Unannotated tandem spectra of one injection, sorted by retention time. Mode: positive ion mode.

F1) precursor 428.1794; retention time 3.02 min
84.014[23%] | 91.058[36%] | 98.066[22%] | 114.038[48%] | 140.074[22%] | 160.043[59%] | 186.085[75%] | 204.102[38%] | 217.068[28%] | 220.046[35%] | 221.123[70%] | 228.113[34%] | 229.096[38%] | 231.114[19%] | 246.120[100%] | 263.142[74%] | 284.109[20%] | 365.092[20%] | 411.493[33%] | 417.851[20%] | 421.182[27%] | 428.178[62%]

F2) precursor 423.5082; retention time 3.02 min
91.055[29%] | 109.025[14%] | 114.044[21%] | 158.083[16%] | 160.043[95%] | 162.042[14%] | 169.106[15%] | 181.098[15%] | 186.086[17%] | 203.112[19%] | 204.100[22%] | 217.065[25%] | 220.040[17%] | 228.113[23%] | 246.121[67%] | 263.143[100%] | 264.148[16%] | 284.062[32%] | 364.827[21%] | 417.507[17%] | 417.835[42%] | 418.158[15%]

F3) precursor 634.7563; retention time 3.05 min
98.022[13%] | 174.063[37%] | 186.094[12%] | 217.064[18%] | 246.123[22%] | 263.149[30%] | 288.128[21%] | 309.126[20%] | 335.104[14%] | 351.142[14%] | 353.118[51%] | 438.215[14%] | 484.197[12%] | 546.223[11%] | 582.252[12%] | 597.258[13%] | 625.733[65%] | 625.924[11%] | 626.241[100%] | 626.727[31%] | 626.771[11%] | 634.759[18%]

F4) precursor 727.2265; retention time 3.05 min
160.040[6%] | 231.147[3%] | 253.134[30%] | 254.136[7%] | 257.088[3%] | 287.100[3%] | 293.133[4%] | 309.134[5%] | 331.113[35%] | 332.111[10%] | 353.083[3%] | 353.123[17%] | 354.116[5%] | 354.134[5%] | 375.099[100%] | 376.109[22%] | 377.092[5%] | 420.094[3%] | 462.166[3%] | 466.147[4%] | 540.138[3%] | 584.146[5%]

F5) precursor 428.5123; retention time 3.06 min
114.040[44%] | 128.072[29%] | 160.042[45%] | 161.050[40%] | 162.084[44%] | 175.062[31%] | 202.018[30%] | 203.083[56%] | 208.008[29%] | 221.120[100%] | 246.118[47%] | 263.151[54%] | 294.029[29%] | 309.033[26%] | 309.056[34%] | 329.069[37%] | 335.122[28%] | 353.117[45%] | 365.045[60%] | 367.038[47%] | 385.047[27%] | 412.028[37%]

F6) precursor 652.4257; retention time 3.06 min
134.086[18%] | 160.046[48%] | 174.057[21%] | 177.101[17%] | 190.110[21%] | 203.108[18%] | 248.097[15%] | 289.011[24%] | 309.132[100%] | 310.143[22%] | 316.155[16%] | 353.120[80%] | 354.117[48%] | 355.108[19%] | 376.095[13%] | 380.411[15%] | 434.175[14%] | 579.337[21%] | 583.269[18%] | 626.242[15%] | 626.771[17%] | 635.357[12%]

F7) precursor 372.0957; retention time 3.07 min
77.043[6%] | 160.051[9%] | 164.062[6%] | 174.059[14%] | 177.104[24%] | 192.033[36%] | 210.047[20%] | 234.053[7%] | 247.069[5%] | 262.085[5%] | 268.046[7%] | 273.057[33%] | 291.066[100%] | 292.064[11%] | 309.127[35%] | 310.134[15%] | 328.098[8%] | 328.116[12%] | 329.103[7%] | 331.108[14%] | 353.115[7%] | 365.090[19%]

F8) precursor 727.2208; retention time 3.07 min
160.041[15%] | 199.087[6%] | 213.115[5%] | 217.068[5%] | 253.135[22%] | 254.132[10%] | 287.124[4%] | 291.056[5%] | 309.121[5%] | 310.130[6%] | 331.109[40%] | 332.118[7%] | 333.110[10%] | 353.120[21%] | 375.100[100%] | 376.095[6%] | 376.117[6%] | 377.112[7%] | 466.134[6%] | 507.144[5%] | 655.183[4%] | 702.867[5%]

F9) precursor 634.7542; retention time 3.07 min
146.065[30%] | 160.046[26%] | 164.049[27%] | 169.064[28%] | 192.053[28%] | 221.043[28%] | 246.121[29%] | 263.145[95%] | 283.154[36%] | 309.130[33%] | 310.128[25%] | 353.115[100%] | 365.177[26%] | 420.201[27%] | 438.365[31%] | 583.249[27%] | 598.238[35%] | 625.746[62%] | 626.236[34%] | 626.729[48%] | 626.787[34%] | 627.237[26%]

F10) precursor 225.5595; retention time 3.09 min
75.027[27%] | 91.060[22%] | 117.029[32%] | 126.046[32%] | 155.143[16%] | 159.972[15%] | 160.042[100%] | 160.987[21%] | 161.045[40%] | 161.969[16%] | 169.977[28%] | 191.034[22%] | 192.013[57%] | 196.040[27%] | 201.982[20%] | 202.021[23%] | 206.043[28%] | 210.041[33%] | 214.015[30%] | 214.044[54%] | 216.002[21%] | 220.008[19%]

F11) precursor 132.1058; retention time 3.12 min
86.099[100%] | 86.117[34%] | 111.021[72%] | 113.964[38%]

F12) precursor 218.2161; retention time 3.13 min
86.060[34%] | 139.042[46%] | 139.114[44%] | 163.964[56%] | 181.192[43%] | 183.100[100%] | 185.126[41%] | 190.124[33%] | 203.146[10%]

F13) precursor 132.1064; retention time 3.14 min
86.099[35%] | 108.909[2%] | 113.967[25%] | 114.963[2%] | 115.971[2%] | 132.103[100%]

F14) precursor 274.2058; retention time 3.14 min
179.112[58%] | 197.126[100%] | 215.123[71%] | 236.947[74%] | 257.856[51%]

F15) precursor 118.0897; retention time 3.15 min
117.072[17%] | 118.069[35%] | 118.087[100%]

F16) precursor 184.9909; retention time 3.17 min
91.054[15%] | 110.106[14%] | 114.959[15%] | 115.964[16%] | 126.972[19%] | 127.954[5%] | 139.991[18%] | 140.983[14%] | 141.002[21%] | 143.075[3%] | 143.959[13%] | 148.964[17%] | 161.968[100%] | 162.098[22%] | 163.890[8%] | 163.908[8%] | 171.965[16%] | 179.984[23%] | 181.131[6%]

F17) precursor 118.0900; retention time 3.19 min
87.045[100%]

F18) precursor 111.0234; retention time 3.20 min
88.557[6%] | 89.005[28%] | 89.729[7%] | 90.505[26%] | 90.529[65%] | 98.141[15%] | 98.234[20%] | 98.366[8%] | 98.514[88%] | 98.578[11%] | 99.016[47%] | 99.512[58%] | 99.532[25%] | 100.013[31%] | 107.595[11%] | 108.519[100%]

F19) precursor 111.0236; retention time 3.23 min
79.022[100%] | 88.004[90%] | 88.023[77%] | 98.008[64%] | 100.977[37%] | 101.017[71%] | 109.023[63%]

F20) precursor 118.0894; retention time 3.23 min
117.947[24%] | 118.087[100%]

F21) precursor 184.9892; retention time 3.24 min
133.969[19%] | 135.955[23%] | 141.002[19%] | 143.942[14%] | 143.959[21%] | 159.014[21%] | 159.977[8%] | 161.101[23%] | 161.970[100%] | 167.068[17%]

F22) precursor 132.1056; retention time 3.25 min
85.061[11%] | 86.099[100%] | 101.869[3%] | 109.019[14%] | 113.962[31%] | 118.959[8%] | 120.981[8%] | 132.103[55%]

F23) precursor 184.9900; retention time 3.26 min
85.082[48%] | 114.957[27%] | 116.043[18%] | 118.967[50%] | 137.099[37%] | 143.965[100%] | 161.973[83%] | 163.054[34%] | 163.145[5%] | 173.972[27%] | 179.103[33%] | 179.977[56%] | 180.978[24%] | 181.125[31%] | 181.975[26%]

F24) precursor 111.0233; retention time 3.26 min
79.000[100%] | 88.024[70%] | 96.012[29%] | 100.017[78%] | 101.109[31%]

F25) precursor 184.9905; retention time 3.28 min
83.086[37%] | 114.949[24%] | 115.963[34%] | 133.979[66%] | 139.986[25%] | 143.961[49%] | 154.959[24%] | 160.969[26%] | 161.098[29%] | 161.970[100%] | 163.117[51%] | 178.996[19%] | 179.987[80%]

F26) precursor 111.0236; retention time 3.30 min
87.009[96%] | 88.006[97%] | 91.026[45%] | 97.010[84%] | 97.028[92%] | 99.012[100%] | 100.014[72%] | 101.031[10%]

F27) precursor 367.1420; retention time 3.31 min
169.007[5%] | 174.057[100%] | 185.072[17%] | 188.073[20%] | 207.096[17%] | 220.043[21%] | 233.226[15%] | 321.139[16%] | 324.135[17%] | 325.084[6%] | 349.123[16%] | 352.033[19%] | 355.408[12%] | 364.753[26%] | 365.118[21%]

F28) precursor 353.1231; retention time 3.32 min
128.055[15%] | 145.087[11%] | 146.029[28%] | 160.044[100%] | 174.059[64%] | 176.100[11%] | 203.048[11%] | 217.067[26%] | 257.098[18%] | 261.026[28%] | 263.124[12%] | 264.121[11%] | 271.084[12%] | 274.101[12%] | 309.127[75%] | 309.211[16%] | 310.128[13%] | 321.093[23%] | 322.096[11%] | 328.986[18%] | 335.104[11%] | 353.118[75%]

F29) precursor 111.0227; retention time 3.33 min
79.004[56%] | 87.006[94%] | 88.006[44%] | 88.027[67%] | 97.034[57%] | 98.014[34%] | 99.011[100%] | 100.037[58%]

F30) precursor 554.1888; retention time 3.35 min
160.040[18%] | 162.044[22%] | 166.061[19%] | 216.082[20%] | 217.064[18%] | 220.038[31%] | 278.122[17%] | 335.102[16%] | 354.439[15%] | 357.243[22%] | 358.108[12%] | 395.147[14%] | 396.140[14%] | 414.909[16%] | 436.130[13%] | 481.996[21%] | 486.894[14%] | 510.246[13%] | 516.811[15%] | 537.001[29%] | 537.993[26%] | 554.181[100%]

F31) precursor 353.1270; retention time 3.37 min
101.057[14%] | 114.015[10%] | 114.043[13%] | 128.054[10%] | 132.983[10%] | 160.045[100%] | 174.060[63%] | 175.070[11%] | 177.087[13%] | 202.117[12%] | 217.058[13%] | 239.089[17%] | 251.921[12%] | 257.093[10%] | 261.018[34%] | 285.195[12%] | 309.131[66%] | 310.124[23%] | 311.122[10%] | 328.684[10%] | 329.074[11%] | 353.122[70%]

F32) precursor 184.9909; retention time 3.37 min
95.016[15%] | 114.953[4%] | 116.973[19%] | 117.984[16%] | 128.948[13%] | 132.969[24%] | 140.110[13%] | 143.959[100%] | 145.123[6%] | 147.949[18%] | 161.971[32%] | 163.106[11%] | 163.957[16%] | 169.080[9%] | 179.987[24%] | 181.120[14%]

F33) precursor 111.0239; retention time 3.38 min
79.021[71%] | 87.007[43%] | 88.006[44%] | 88.024[40%] | 97.010[100%] | 99.011[34%] | 109.020[46%]

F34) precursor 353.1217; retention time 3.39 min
129.052[26%] | 132.107[28%] | 160.046[96%] | 165.136[28%] | 174.062[36%] | 195.026[31%] | 202.106[26%] | 217.061[37%] | 232.095[26%] | 257.167[27%] | 261.024[100%] | 261.059[29%] | 263.143[35%] | 273.045[29%] | 273.096[55%] | 274.986[29%] | 285.172[38%] | 287.857[25%] | 309.130[85%] | 317.869[40%] | 332.963[26%] | 353.117[51%]

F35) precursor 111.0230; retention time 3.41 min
79.021[14%] | 87.008[40%] | 88.007[76%] | 96.007[9%] | 98.008[40%] | 100.016[100%] | 109.000[11%] | 109.019[45%] | 111.020[59%]

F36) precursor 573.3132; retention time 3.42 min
158.093[57%] | 162.072[34%] | 167.092[41%] | 201.057[50%] | 202.107[81%] | 203.112[39%] | 217.058[36%] | 231.119[100%] | 237.096[41%] | 327.215[35%] | 343.712[51%] | 345.983[36%] | 370.911[34%] | 398.197[35%] | 401.197[42%] | 420.253[64%] | 422.218[59%] | 468.249[41%] | 532.804[38%] | 540.858[34%] | 555.600[65%] | 570.339[36%]

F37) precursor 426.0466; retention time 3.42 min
109.031[27%] | 126.056[46%] | 127.076[28%] | 140.022[45%] | 156.015[100%] | 159.966[25%] | 160.041[39%] | 202.005[40%] | 202.035[39%] | 241.908[29%] | 246.125[36%] | 281.055[24%] | 283.113[46%] | 311.012[38%] | 345.719[7%] | 348.069[26%] | 364.905[17%] | 408.173[18%] | 411.387[30%] | 421.186[19%] | 424.053[40%]

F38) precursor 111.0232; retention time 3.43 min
79.016[88%] | 87.003[41%] | 88.007[100%] | 88.021[31%] | 90.012[41%] | 98.994[8%] | 107.017[47%]

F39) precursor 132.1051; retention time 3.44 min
86.098[23%] | 112.020[20%] | 113.964[3%] | 132.103[100%]

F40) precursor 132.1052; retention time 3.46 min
86.099[78%] | 114.960[14%] | 132.105[100%]

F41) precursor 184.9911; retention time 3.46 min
114.958[19%] | 116.974[18%] | 117.960[15%] | 125.099[27%] | 126.974[21%] | 127.054[7%] | 132.975[21%] | 132.987[17%] | 141.154[5%] | 143.963[28%] | 145.103[7%] | 161.085[16%] | 161.970[100%] | 162.967[23%] | 163.118[15%] | 167.103[14%] | 173.087[22%] | 179.977[19%] | 181.977[28%]

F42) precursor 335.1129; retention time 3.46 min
128.022[63%] | 128.058[38%] | 131.071[49%] | 161.041[39%] | 167.006[57%] | 167.146[73%] | 173.932[87%] | 176.073[49%] | 189.073[50%] | 209.120[91%] | 217.089[43%] | 234.970[74%] | 237.906[46%] | 240.041[84%] | 264.069[43%] | 289.100[100%] | 315.139[73%] | 324.911[80%] | 330.981[62%] | 332.825[42%] | 333.149[38%] | 333.179[47%]

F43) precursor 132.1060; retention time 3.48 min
86.097[100%] | 86.114[19%] | 109.022[22%] | 110.016[37%] | 111.021[23%] | 112.022[7%] | 113.967[35%] | 113.999[14%] | 132.106[37%]

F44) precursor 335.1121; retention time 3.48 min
128.059[59%] | 159.098[83%] | 165.091[100%] | 185.074[60%] | 189.977[83%] | 196.870[66%] | 199.098[72%] | 202.108[57%] | 218.140[17%] | 232.876[60%] | 250.105[61%] | 257.107[49%] | 281.843[15%] | 287.190[36%] | 290.107[50%] | 307.167[63%]

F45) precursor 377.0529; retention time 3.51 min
131.107[42%] | 165.065[66%] | 185.092[44%] | 197.055[68%] | 222.987[47%] | 245.154[76%] | 252.997[39%] | 256.159[85%] | 267.944[47%] | 314.996[55%] | 341.006[59%] | 351.888[100%] | 356.005[33%] | 359.204[88%]

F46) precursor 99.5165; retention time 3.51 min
99.515[100%] | 99.535[52%]

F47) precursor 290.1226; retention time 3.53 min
127.152[4%] | 131.072[6%] | 179.044[6%] | 181.088[4%] | 187.939[4%] | 193.151[7%] | 197.061[29%] | 198.065[4%] | 198.951[1%] | 211.031[4%] | 212.173[5%] | 225.144[6%] | 245.146[2%] | 254.929[4%] | 255.080[16%] | 267.888[3%] | 273.115[5%] | 275.127[4%] | 288.078[3%] | 288.221[9%] | 290.122[100%]

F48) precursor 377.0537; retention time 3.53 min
131.155[50%] | 216.116[63%] | 227.141[49%] | 273.085[35%] | 276.833[56%] | 317.667[100%] | 330.919[14%] | 345.826[21%] | 352.810[44%] | 359.054[12%] | 359.806[28%] | 366.191[10%] | 369.003[63%] | 374.241[56%]

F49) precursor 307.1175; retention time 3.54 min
92.057[38%] | 111.091[63%] | 113.065[45%] | 125.950[56%] | 128.056[25%] | 131.003[42%] | 159.973[38%] | 172.042[100%] | 173.045[39%] | 201.096[42%] | 236.036[46%] | 250.108[33%] | 261.114[27%] | 265.126[20%] | 267.328[19%] | 272.060[31%] | 273.104[34%] | 285.056[37%] | 288.901[36%] | 289.094[22%] | 291.190[50%] | 301.994[24%]

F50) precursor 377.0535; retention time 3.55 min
123.117[12%] | 165.093[8%] | 239.042[8%] | 298.089[2%] | 299.190[7%] | 323.100[12%] | 329.036[11%] | 336.121[6%] | 341.193[8%] | 358.060[5%] | 377.050[100%]

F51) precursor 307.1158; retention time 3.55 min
91.056[78%] | 94.064[29%] | 112.092[38%] | 128.055[27%] | 129.067[31%] | 145.082[27%] | 155.103[28%] | 172.047[88%] | 187.082[51%] | 189.070[100%] | 190.068[26%] | 203.085[28%] | 226.077[33%] | 231.107[26%] | 247.101[24%] | 263.147[25%] | 274.090[21%] | 288.160[24%] | 289.039[26%] | 289.098[66%] | 290.110[40%] | 297.196[31%]

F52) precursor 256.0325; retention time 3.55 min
158.992[65%] | 182.021[100%] | 197.008[54%] | 233.972[9%] | 236.954[88%] | 238.941[75%] | 239.166[43%]

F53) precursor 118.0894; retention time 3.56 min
116.974[13%] | 118.066[9%] | 118.089[100%]

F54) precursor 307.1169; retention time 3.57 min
91.047[18%] | 111.096[22%] | 114.035[46%] | 128.055[89%] | 136.076[26%] | 145.078[58%] | 147.072[18%] | 162.041[24%] | 172.018[23%] | 172.039[100%] | 189.068[99%] | 190.070[17%] | 191.067[19%] | 220.047[23%] | 221.024[19%] | 225.085[16%] | 244.091[20%] | 261.107[59%] | 263.118[46%] | 264.135[16%] | 289.107[25%] | 296.080[30%]

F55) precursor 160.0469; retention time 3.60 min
88.930[7%] | 96.972[7%] | 114.038[53%] | 115.038[6%] | 115.884[7%] | 142.039[3%] | 157.934[8%] | 160.044[100%]

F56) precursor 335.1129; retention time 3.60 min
91.061[7%] | 116.071[9%] | 143.046[6%] | 143.064[5%] | 159.069[6%] | 160.045[7%] | 161.048[9%] | 176.075[10%] | 177.075[5%] | 189.067[5%] | 202.041[8%] | 214.074[5%] | 217.065[100%] | 218.067[9%] | 219.062[10%] | 220.040[39%] | 221.053[6%] | 255.104[6%] | 285.181[5%] | 289.099[9%] | 301.125[5%] | 317.091[11%]

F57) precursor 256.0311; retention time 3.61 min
99.850[10%] | 128.949[36%] | 131.977[26%] | 148.961[64%] | 156.026[57%] | 156.183[60%] | 157.027[83%] | 158.156[75%] | 174.020[61%] | 202.084[46%] | 203.089[16%] | 213.156[23%] | 213.928[45%] | 215.076[49%] | 224.020[28%] | 226.896[36%] | 231.099[49%] | 232.807[68%] | 233.929[12%] | 239.167[100%] | 245.027[91%] | 251.904[57%]

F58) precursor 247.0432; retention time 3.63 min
95.955[53%] | 98.974[32%] | 110.063[59%] | 166.040[50%] | 167.998[53%] | 175.050[40%] | 179.044[40%] | 181.023[35%] | 184.046[54%] | 197.024[60%] | 200.979[30%] | 206.020[100%] | 211.098[47%] | 217.064[29%] | 217.101[41%] | 224.030[65%] | 226.124[23%] | 233.031[90%] | 236.046[21%]

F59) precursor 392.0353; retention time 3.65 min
176.092[27%] | 189.004[25%] | 196.050[28%] | 215.089[41%] | 231.032[28%] | 232.079[27%] | 245.092[31%] | 258.106[33%] | 259.091[27%] | 261.021[69%] | 271.085[26%] | 273.013[38%] | 273.090[97%] | 274.105[41%] | 297.043[29%] | 317.197[31%] | 324.217[45%] | 324.983[29%] | 345.996[33%] | 355.067[100%] | 356.879[26%] | 365.021[35%]

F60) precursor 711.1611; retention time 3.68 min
160.045[16%] | 162.036[5%] | 176.071[26%] | 177.078[5%] | 182.023[7%] | 198.052[29%] | 261.022[11%] | 263.020[6%] | 291.000[9%] | 315.034[5%] | 335.104[15%] | 355.063[29%] | 356.070[6%] | 357.089[100%] | 358.090[10%] | 373.055[9%] | 375.057[11%] | 376.067[6%] | 447.044[6%] | 552.046[5%] | 697.080[5%] | 707.697[5%]

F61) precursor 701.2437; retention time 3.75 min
84.081[6%] | 86.103[7%] | 149.081[7%] | 160.039[18%] | 161.047[11%] | 173.129[6%] | 176.068[10%] | 177.076[6%] | 237.110[7%] | 321.027[5%] | 329.056[6%] | 335.116[10%] | 347.073[6%] | 355.057[17%] | 357.090[5%] | 367.131[100%] | 368.133[13%] | 373.203[7%] | 429.029[6%] | 442.116[7%] | 531.112[6%] | 635.686[7%]

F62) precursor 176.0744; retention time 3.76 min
91.056[19%] | 117.939[14%] | 128.950[25%] | 135.032[15%] | 139.108[4%] | 146.963[35%] | 147.963[7%] | 153.959[7%] | 155.981[12%] | 158.959[50%] | 159.138[4%] | 176.071[100%]

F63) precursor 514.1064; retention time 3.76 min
114.037[34%] | 123.076[23%] | 160.038[17%] | 202.114[19%] | 226.084[17%] | 229.066[17%] | 244.094[17%] | 245.097[16%] | 253.005[17%] | 255.087[21%] | 255.127[20%] | 259.072[20%] | 261.027[27%] | 262.027[31%] | 273.104[33%] | 323.201[22%] | 355.064[100%] | 356.066[41%] | 357.078[48%] | 361.190[16%] | 405.776[21%] | 431.044[16%]

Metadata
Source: Homo sapiens
Acquired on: maXis
Preparation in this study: Extraction followed a lab SOP for saliva extraction; LC-MS/MS on a maXis instrument.
Study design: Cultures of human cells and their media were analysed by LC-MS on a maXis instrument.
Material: cell culture
Method: maXis
Data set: Human cell cultures
Accession: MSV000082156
